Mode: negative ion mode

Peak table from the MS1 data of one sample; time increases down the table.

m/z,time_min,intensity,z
263.865,5.93,5.1e0,-
103.922,5.94,1.1e1,-
145.932,5.94,1.0e1,-
127.879,5.95,1.0e1,-
125.927,5.95,6.1e0,-
112.988,5.96,7.1e0,-
118.926,5.96,6.3e0,-
183.012,5.98,9.1e0,-
546.069,5.99,2.4e1,-
572.045,5.99,1.4e1,-
474.090,5.99,1.3e1,-
178.981,5.99,7.8e0,-
226.877,6.00,1.5e1,-
1000.270,6.00,7.1e0,-
1006.145,6.00,1.8e1,-
123.894,6.00,4.1e0,-
573.039,6.01,2.0e1,-
118.995,6.01,7.1e0,-
353.108,6.02,3.2e1,1
976.189,6.02,6.1e0,-
341.108,6.03,2.8e1,-
545.045,6.03,1.1e1,-
371.112,6.04,2.3e1,-
372.113,6.04,1.0e1,-
720.934,6.04,8.1e0,-
641.006,6.05,6.7e0,-
593.186,6.05,1.1e1,-
677.148,6.05,1.1e1,-
549.038,6.05,9.1e0,-
430.115,6.06,2.1e1,-
521.334,6.06,1.4e1,-
162.989,6.06,1.0e1,-
854.389,6.06,3.3e0,-
114.935,6.07,7.1e0,-
707.258,6.07,5.1e0,-
630.270,6.08,6.1e0,-
146.934,6.09,9.9e0,-
134.984,6.10,7.1e0,-
183.017,6.11,1.3e1,-
118.993,6.11,5.1e0,-
